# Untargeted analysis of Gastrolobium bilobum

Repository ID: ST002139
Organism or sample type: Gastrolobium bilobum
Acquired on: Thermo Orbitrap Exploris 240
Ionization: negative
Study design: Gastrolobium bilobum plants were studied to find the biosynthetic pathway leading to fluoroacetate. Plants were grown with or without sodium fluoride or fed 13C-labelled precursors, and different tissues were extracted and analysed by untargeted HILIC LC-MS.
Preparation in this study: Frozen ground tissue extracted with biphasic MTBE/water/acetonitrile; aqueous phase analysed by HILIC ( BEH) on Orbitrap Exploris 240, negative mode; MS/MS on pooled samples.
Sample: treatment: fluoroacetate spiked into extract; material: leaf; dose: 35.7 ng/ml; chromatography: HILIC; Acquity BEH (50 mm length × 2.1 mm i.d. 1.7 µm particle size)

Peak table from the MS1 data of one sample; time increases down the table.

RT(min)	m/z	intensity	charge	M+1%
3.09	410.8120	5.1e4	-	-
3.09	227.0541	6.2e4	-	-
3.09	114.9899	4.5e4	-	-
3.10	456.8612	6.3e4	-	-
3.10	168.9895	6.1e4	-	-
3.10	230.7664	5.3e4	-	-
3.10	79.0176	4.4e4	-	-
3.10	191.8552	4.8e4	-	-
3.10	182.9746	5.5e4	-	-
3.11	196.8943	7.9e4	-	-
3.11	163.9857	4.7e4	-	-
3.12	189.8581	2.1e5	-	-
3.13	540.8210	5.1e4	-	-
3.13	227.0585	7.5e4	-	-
3.13	472.8336	1.2e5	-	-
3.13	408.8231	1.0e5	-	-
3.13	182.9740	5.7e4	-	-
3.14	82.9719	5.4e4	-	-
3.15	66.0098	1.0e5	-	-
3.15	80.0016	5.9e4	-	-
3.16	275.8799	4.4e4	-	-
3.16	79.0176	4.8e4	-	-
3.18	264.8819	7.5e4	-	-
3.18	273.0204	5.2e4	-	-
3.19	227.0536	5.7e4	-	-
3.19	378.9183	5.4e4	-	-
3.19	376.8126	5.6e4	-	-
3.20	183.0024	6.6e4	-	-
3.20	229.0090	6.5e4	-	-
3.20	229.0057	5.7e4	-	-
3.20	161.0456	4.7e4	-	-
3.21	157.8719	8.1e4	-	-
3.21	164.8362	1.0e5	-	-
3.21	310.9310	9.0e4	-	-
3.21	91.0001	3.7e5	-	-
3.21	182.9742	5.5e4	-	-
3.22	162.8391	2.5e5	-	-
3.23	258.9159	4.0e5	-	-
3.23	160.8420	2.5e5	-	-
3.23	227.0607	5.5e4	-	-
3.23	93.0079	4.9e5	-	-
3.24	326.9034	2.8e5	-	-
3.24	332.8694	6.5e4	-	-
3.25	182.9742	5.3e4	-	-
3.26	101.9809	5.6e4	-	-
3.27	100.9334	4.5e4	-	-
3.28	384.8620	5.7e4	-	-
3.29	394.8907	1.9e5	-	-
3.29	68.9959	1.5e5	-	-
3.29	240.8709	6.5e4	-	-
3.29	227.0538	5.9e4	-	-
3.29	462.8784	6.4e4	-	-
3.30	212.9792	1.1e5	-	-
3.31	316.8746	7.7e4	-	-
3.31	400.8563	4.6e4	-	-
3.31	232.9446	6.1e4	-	-
3.31	254.9264	4.5e4	-	-
3.32	155.8742	1.0e5	-	-
3.32	164.9571	7.4e4	-	-
3.32	219.0146	4.6e4	-	-
3.33	384.9354	7.0e4	-	-
3.33	238.8702	4.7e4	-	-
3.34	126.8810	4.5e4	-	-
3.34	262.9117	4.6e4	-	-
3.34	227.0600	5.6e4	-	-
3.34	343.8936	5.3e4	-	-
3.35	121.9441	4.5e4	-	-
3.36	182.9745	4.4e4	-	-
3.36	275.9061	5.4e4	-	-
3.36	57.9757	5.0e4	-	-
3.36	265.9506	4.9e4	-	-
3.37	144.9235	3.9e5	-	-
3.38	248.9605	2.6e5	-	-
3.38	100.9336	4.1e5	-	-
3.38	306.9191	4.7e4	-	-
3.39	197.9631	4.1e5	-	-
3.39	68.9958	1.2e5	-	-
3.39	247.9600	1.1e5	-	-
3.39	100.9336	5.8e5	-	-
3.39	133.0142	6.8e4	-	-
3.39	234.8721	4.5e4	-	-
3.39	316.9480	1.4e5	-	-
3.39	119.9470	8.5e4	-	-
3.40	168.8363	5.1e4	-	-
3.40	210.9693	4.4e4	-	-
3.40	170.8332	9.0e4	-	-
3.41	129.9758	2.3e5	-	-
3.41	68.9958	1.3e5	-	-
3.42	165.8945	5.5e4	-	-
3.43	177.9031	1.2e5	-	-
3.43	201.9575	4.6e4	-	-
3.43	223.9086	8.4e4	-	-
3.44	195.9058	6.4e4	-	-
3.44	194.9887	5.9e4	-	-
3.44	227.0555	5.3e4	-	-
3.44	171.9469	1.9e5	-	-
3.44	273.8911	6.0e4	-	-
3.45	252.9034	5.3e4	-	-
3.45	238.9317	6.3e4	-	-
3.45	182.9996	5.0e4	-	-
3.45	129.9364	1.8e5	-	-
3.45	355.1583	4.9e4	-	-
3.46	194.9058	3.6e5	-	-
3.46	119.9075	6.4e4	-	-
3.46	89.0244	5.1e5	-	-
3.46	102.9568	1.0e5	-	-
3.47	227.0545	5.2e4	-	-
3.47	215.8767	1.3e5	-	-
3.47	101.9414	6.0e4	-	-
3.47	315.8334	4.7e4	-	-
3.48	174.9262	4.7e4	-	-
3.48	173.8288	6.1e4	-	-
3.48	262.9114	5.8e4	-	-
3.49	68.9958	1.1e5	-	-
3.49	236.8305	4.5e4	-	-
3.49	167.8367	3.1e5	-	-
3.49	213.8798	2.7e5	-	-
3.49	367.9065	6.0e4	-	-
3.50	328.9038	1.1e5	-	-
3.51	101.9337	5.0e5	-	-
3.51	396.8912	5.8e4	-	-
3.51	184.9159	1.0e5	-	-
3.52	169.8340	3.4e5	-	-
3.52	147.9270	5.2e4	-	-
3.52	96.0203	4.4e4	-	-
3.52	262.9120	5.3e4	-	-
3.53	171.8315	1.9e5	-	-
3.53	257.8192	1.6e5	-	-
3.54	277.9065	6.1e4	-	-
3.54	330.8989	6.0e4	-	-
3.54	255.8221	1.5e5	-	-
3.54	260.9163	1.6e5	-	-
3.54	68.0016	1.2e5	-	-
3.55	227.0602	5.7e4	-	-
3.55	201.9061	2.6e5	-	-
3.55	189.8615	5.7e4	-	-
3.55	144.9157	4.9e4	-	-
3.55	99.9258	1.2e5	-	-
3.56	216.8805	1.5e5	-	-
3.56	256.8463	1.0e5	-	-
3.56	174.8871	5.5e4	-	-
3.56	199.8902	5.0e4	-	-
3.56	316.7392	7.9e4	-	-
3.56	227.0542	4.8e4	-	-
3.56	191.8579	4.7e4	-	-
3.56	182.9001	4.4e4	-	-
3.56	194.8557	1.4e5	-	-
3.56	198.8507	5.4e4	-	-
3.56	218.8765	8.4e4	-	-
3.57	115.9207	3.1e5	-	-
3.57	185.9112	8.1e4	-	-
3.57	245.8948	2.2e5	-	-
3.58	197.8080	1.3e5	-	-
3.58	195.8109	1.1e5	-	-
3.58	316.9093	9.3e4	-	-
3.58	199.8050	6.7e4	-	-
3.59	196.8532	1.4e5	-	-
3.60	99.9257	7.9e4	-	-
3.60	221.9029	5.9e4	-	-
3.60	100.9378	6.7e4	-	-
3.60	130.9395	4.4e4	-	-
3.61	68.9958	8.2e4	-	-
3.61	144.9159	5.2e4	-	-
3.62	98.9391	3.9e5	-	-
3.62	99.9258	9.5e4	-	-
3.62	100.9287	5.7e4	-	-
3.63	227.0613	4.6e4	-	-
3.63	80.0016	6.3e4	-	-
3.63	200.8517	4.7e4	-	-
3.64	284.8411	9.3e4	-	-
3.64	227.0552	5.8e4	-	-
3.65	537.7931	4.5e4	-	-
3.65	99.9258	1.1e5	-	-
3.67	96.0203	4.6e4	-	-
3.67	293.1761	4.6e4	-	-
3.68	208.8250	5.0e4	-	-
3.69	115.9207	4.6e5	-	-
3.69	286.8409	6.0e4	-	-
3.69	419.8548	4.6e4	-	-
3.70	366.7844	4.6e4	-	-
3.70	199.8645	4.4e4	-	-
3.70	168.9893	4.5e4	-	-
3.73	357.7819	4.5e4	-	-
3.73	130.9397	7.2e4	-	-
3.74	219.8328	4.6e4	-	-
3.74	286.8412	4.4e4	-	-
3.76	267.9528	4.4e4	-	-
3.77	91.0003	3.0e5	-	-
3.78	130.9396	7.6e4	-	-
